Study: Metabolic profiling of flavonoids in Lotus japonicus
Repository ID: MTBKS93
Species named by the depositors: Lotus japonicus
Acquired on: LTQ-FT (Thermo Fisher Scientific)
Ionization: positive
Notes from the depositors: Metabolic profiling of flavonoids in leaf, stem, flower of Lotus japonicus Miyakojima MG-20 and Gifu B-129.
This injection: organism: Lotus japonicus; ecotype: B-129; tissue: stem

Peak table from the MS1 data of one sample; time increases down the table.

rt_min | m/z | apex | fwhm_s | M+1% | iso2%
7.61 | 379.8830 | 6.1e4 | 3 | - | -
7.61 | 266.2324 | 2.3e4 | 15 | - | -
7.62 | 1125.6338 | 5.7e4 | 2 | - | -
7.62 | 810.3917 | 5.6e4 | 3 | - | -
7.63 | 376.0379 | 5.3e4 | 46 | - | -
7.64 | 1124.5962 | 1.0e5 | 4 | - | -
7.71 | 360.1499 | 1.8e4 | 10 | - | -
7.74 | 378.0348 | 4.5e4 | 5 | - | -
7.74 | 249.2057 | 2.5e4 | 5 | 15 | -
7.77 | 266.2324 | 2.2e4 | 5 | - | -
7.84 | 271.1866 | 9.1e4 | 3 | - | -
7.84 | 381.0791 | 7.5e4 | 3 | - | -
7.89 | 378.0349 | 4.1e4 | 36 | - | -
7.91 | 249.2059 | 2.8e4 | 10 | - | -
7.94 | 1139.5803 | 1.1e5 | 4 | - | -
7.96 | 376.0379 | 4.5e4 | 18 | - | -
7.96 | 249.2058 | 2.7e4 | 4 | - | -
7.96 | 266.2324 | 2.3e4 | 7 | - | -
7.98 | 379.0383 | 2.7e4 | 3 | - | -
7.98 | 1142.6544 | 1.8e4 | 8 | - | -
8.07 | 266.2324 | 2.4e4 | 6 | - | -
8.12 | 365.1048 | 3.3e4 | 3 | - | -
8.13 | 249.2058 | 2.9e4 | 5 | - | -
8.14 | 287.1601 | 3.6e4 | 3 | - | -
8.15 | 551.3530 | 3.0e4 | 4 | - | -
8.21 | 249.2058 | 3.2e4 | 5 | - | -
8.22 | 1140.6098 | 8.3e4 | 7 | - | -
8.23 | 365.1069 | 3.9e4 | 3 | - | -
8.23 | 810.3887 | 3.9e4 | 4 | - | -
8.23 | 360.1497 | 2.2e4 | 11 | - | -
8.24 | 376.0377 | 3.9e4 | 6 | - | -
8.24 | 266.2324 | 2.1e4 | 8 | - | -
8.27 | 249.2058 | 2.4e4 | 4 | 23 | -
8.28 | 287.1608 | 2.8e4 | 3 | - | -
8.30 | 345.0763 | 2.5e4 | 3 | - | -
8.31 | 381.1343 | 4.3e4 | 4 | - | -
8.36 | 609.2693 | 1.0e5 | 7 | - | -
8.36 | 810.3970 | 4.4e4 | 5 | - | -
8.37 | 1140.6111 | 7.2e4 | 3 | - | -
8.38 | 266.2324 | 2.4e4 | 8 | - | -
8.43 | 249.2058 | 3.0e4 | 15 | - | -
8.44 | 609.2684 | 7.3e4 | 4 | - | -
8.45 | 287.1622 | 4.1e4 | 3 | - | -
8.51 | 376.0378 | 4.1e4 | 14 | - | -
8.51 | 340.1230 | 3.7e4 | 3 | - | -
8.58 | 610.2662 | 3.6e4 | 4 | - | -
8.61 | 609.2651 | 9.2e4 | 6 | - | -
8.69 | 365.1032 | 3.3e4 | 3 | - | -
8.69 | 249.2058 | 2.5e4 | 6 | - | -
8.70 | 271.1854 | 8.1e4 | 4 | - | -
8.72 | 376.0379 | 4.1e4 | 14 | - | -
8.72 | 266.2324 | 2.5e4 | 12 | - | -
8.73 | 381.0808 | 3.6e4 | 3 | - | -
8.75 | 377.0399 | 3.2e4 | 3 | - | -
8.77 | 249.2059 | 3.1e4 | 5 | - | -
8.80 | 266.2323 | 2.2e4 | 7 | - | -
8.81 | 365.1065 | 3.7e4 | 3 | - | -
8.83 | 379.0402 | 2.5e4 | 2 | - | -
8.86 | 250.2074 | 2.3e4 | 2 | - | -
8.89 | 381.0803 | 4.9e4 | 3 | - | -
8.91 | 271.1887 | 6.1e4 | 3 | - | -
8.91 | 376.0377 | 4.0e4 | 4 | - | -
8.94 | 365.1040 | 2.4e4 | 4 | - | -
8.94 | 570.3295 | 2.3e4 | 3 | - | -
8.96 | 249.2058 | 2.6e4 | 8 | - | -
9.02 | 271.1866 | 1.1e5 | 3 | - | -
9.02 | 380.0318 | 4.0e4 | 3 | - | -
9.03 | 377.0397 | 4.0e4 | 3 | - | -
9.04 | 376.0379 | 3.6e4 | 9 | - | -
9.07 | 266.2324 | 2.1e4 | 5 | - | -
9.08 | 561.8394 | 2.3e4 | 82 | 20 | -
9.15 | 378.0349 | 3.4e4 | 8 | - | -
9.15 | 266.2323 | 2.0e4 | 5 | - | -
9.16 | 376.0379 | 4.0e4 | 22 | - | -
9.19 | 212.1101 | 8.3e4 | 3 | - | -
9.19 | 570.3316 | 2.6e4 | 3 | - | -
9.19 | 249.2059 | 2.6e4 | 8 | - | -
9.27 | 249.2058 | 2.4e4 | 5 | - | -
9.27 | 266.2324 | 2.4e4 | 9 | - | -
9.31 | 609.2674 | 1.1e5 | 4 | - | -
9.33 | 365.1026 | 1.8e4 | 2 | - | -
9.34 | 360.1496 | 2.3e4 | 4 | - | -
9.35 | 249.2058 | 2.2e4 | 5 | - | -
9.36 | 287.1606 | 3.2e4 | 3 | - | -
9.38 | 207.1584 | 7.1e4 | 4 | - | -
9.40 | 249.2059 | 2.7e4 | 7 | - | -
9.41 | 378.0350 | 3.7e4 | 9 | - | -
9.41 | 266.2324 | 2.3e4 | 8 | - | -
9.42 | 609.2708 | 1.1e5 | 3 | 40 | -
9.45 | 365.1073 | 2.5e4 | 3 | - | -
9.49 | 561.8393 | 2.1e4 | 18 | - | -
9.52 | 378.0348 | 3.5e4 | 7 | - | -
9.55 | 1119.6824 | 1.7e4 | 3 | - | -
9.57 | 249.2059 | 2.7e4 | 8 | - | -
9.59 | 376.0379 | 3.9e4 | 30 | - | -
9.64 | 380.0324 | 4.5e4 | 3 | - | -
9.66 | 287.1629 | 2.8e4 | 3 | - | -
9.69 | 266.2324 | 2.1e4 | 7 | - | -
9.74 | 380.0335 | 5.2e4 | 3 | - | -
9.74 | 249.2058 | 2.6e4 | 5 | - | -
9.75 | 365.1070 | 2.5e4 | 5 | - | -
9.76 | 378.0349 | 3.1e4 | 10 | - | -
9.88 | 266.2324 | 2.1e4 | 6 | - | -
9.92 | 380.0310 | 3.0e4 | 3 | - | -
9.94 | 271.1872 | 7.0e4 | 3 | - | -
9.95 | 287.1633 | 2.2e4 | 3 | - | -
9.96 | 378.0349 | 3.3e4 | 12 | - | -
9.96 | 249.2059 | 2.6e4 | 7 | - | -
9.98 | 228.1340 | 1.1e5 | 4 | 9 | -
9.98 | 455.2610 | 5.3e4 | 4 | - | -
9.99 | 1139.5736 | 9.3e4 | 3 | - | -
9.99 | 266.2323 | 1.9e4 | 5 | - | -
10.01 | 664.1160 | 2.9e4 | 4 | - | -
10.03 | 212.1100 | 9.9e4 | 3 | - | -
10.07 | 249.2058 | 2.5e4 | 6 | - | -
10.11 | 271.1886 | 8.6e4 | 3 | - | -
10.13 | 360.1506 | 2.8e4 | 2 | - | -
10.13 | 376.0379 | 3.4e4 | 13 | - | -
10.17 | 380.0309 | 2.8e4 | 8 | - | -
10.21 | 212.1133 | 8.2e4 | 4 | - | -
10.22 | 1125.6428 | 7.1e4 | 4 | - | -
10.23 | 249.2058 | 2.5e4 | 7 | - | -
10.24 | 377.0396 | 2.8e4 | 3 | - | -
10.31 | 266.2322 | 2.4e4 | 5 | - | -
10.32 | 1139.5772 | 1.0e5 | 5 | - | -
10.32 | 379.8793 | 4.5e4 | 4 | - | -
10.32 | 287.1619 | 3.7e4 | 3 | - | -
10.35 | 376.0379 | 3.7e4 | 14 | - | -
10.43 | 249.2058 | 2.9e4 | 11 | 23 | -
10.47 | 1124.6430 | 1.0e5 | 2 | - | -
10.53 | 438.9823 | 5.4e4 | 3 | - | -
10.56 | 615.0347 | 6.9e4 | 17 | - | -
10.56 | 249.2058 | 2.7e4 | 4 | - | -
10.58 | 423.0183 | 3.2e4 | 4 | - | -
10.59 | 376.0378 | 4.4e4 | 8 | - | -
10.59 | 210.0606 | 2.8e4 | 6 | - | -
10.59 | 266.2323 | 2.0e4 | 11 | - | -
10.60 | 378.0349 | 4.0e4 | 20 | - | -
10.60 | 407.0430 | 2.2e4 | 15 | - | -
10.61 | 409.0208 | 3.2e4 | 3 | - | -
10.61 | 446.9762 | 1.6e4 | 4 | - | -
10.63 | 210.0607 | 2.3e4 | 7 | - | -
10.68 | 377.0400 | 3.5e4 | 3 | - | -
10.68 | 1125.6466 | 2.0e4 | 4 | - | -
10.71 | 376.0378 | 3.6e4 | 12 | - | -
10.71 | 814.9869 | 3.5e4 | 26 | - | -
10.72 | 1139.6065 | 2.0e4 | 3 | - | -
10.74 | 379.0386 | 1.8e4 | 3 | - | -
10.74 | 816.9843 | 3.2e4 | 26 | 37 | 65
10.74 | 437.9724 | 1.7e4 | 24 | - | -
10.79 | 266.2324 | 2.1e4 | 7 | - | -
10.80 | 230.9918 | 5.5e4 | 3 | - | -
10.80 | 810.3891 | 3.2e4 | 3 | - | -
10.81 | 551.3514 | 3.5e4 | 17 | - | -
10.82 | 378.0348 | 3.2e4 | 5 | - | -
10.84 | 249.2057 | 1.9e4 | 4 | - | -
10.87 | 266.2324 | 2.4e4 | 8 | - | -
10.90 | 561.8394 | 2.2e4 | 143 | - | -
10.91 | 380.0333 | 3.7e4 | 3 | - | -
10.93 | 609.2693 | 1.0e5 | 5 | - | -
10.96 | 376.0377 | 3.4e4 | 4 | - | -
10.99 | 271.1896 | 7.3e4 | 3 | - | -
10.99 | 249.2058 | 2.9e4 | 8 | 23 | -
11.03 | 378.0350 | 3.7e4 | 45 | - | -
11.07 | 287.1604 | 2.5e4 | 3 | - | -
11.08 | 210.0607 | 4.6e4 | 4 | - | -
11.12 | 249.2058 | 2.8e4 | 4 | - | -
11.14 | 377.0384 | 4.0e4 | 3 | - | -
11.15 | 376.0378 | 3.9e4 | 10 | - | -
11.15 | 1141.6571 | 3.5e4 | 24 | - | -
11.15 | 266.2323 | 2.1e4 | 4 | - | -
11.16 | 1139.5948 | 6.4e4 | 4 | - | -
11.21 | 609.2644 | 8.5e4 | 4 | - | -
11.21 | 377.0426 | 3.5e4 | 3 | - | -
11.21 | 249.2058 | 2.1e4 | 5 | - | -
11.25 | 271.1867 | 7.3e4 | 3 | - | -
11.29 | 810.3956 | 3.6e4 | 2 | - | -
11.29 | 266.2325 | 2.6e4 | 8 | - | -
11.31 | 249.2058 | 3.1e4 | 4 | - | -
11.35 | 1139.6021 | 3.5e4 | 3 | - | -
11.35 | 249.2058 | 3.0e4 | 4 | - | -
11.37 | 376.0379 | 4.2e4 | 16 | - | -
11.37 | 814.9871 | 2.5e4 | 14 | - | -
11.39 | 615.0348 | 3.0e4 | 14 | - | -
11.39 | 266.2324 | 1.9e4 | 6 | - | -
11.40 | 379.0401 | 2.7e4 | 3 | - | -
11.41 | 609.2732 | 1.1e5 | 4 | - | -
11.41 | 438.9813 | 2.3e4 | 6 | - | -
11.43 | 271.1861 | 4.6e4 | 3 | - | -
11.43 | 249.2058 | 2.7e4 | 4 | - | -
11.45 | 816.9843 | 2.7e4 | 15 | - | -
11.45 | 266.2323 | 1.8e4 | 4 | - | -
11.46 | 381.0819 | 2.2e4 | 5 | - | -
11.50 | 249.2058 | 2.9e4 | 4 | - | -
11.53 | 266.2323 | 2.2e4 | 3 | - | -
11.54 | 609.2715 | 1.1e5 | 3 | - | -
11.61 | 1124.6360 | 9.6e4 | 7 | - | -
11.61 | 377.0443 | 2.9e4 | 3 | - | -
11.62 | 249.2058 | 2.5e4 | 6 | - | -
11.68 | 266.2324 | 2.3e4 | 12 | - | -
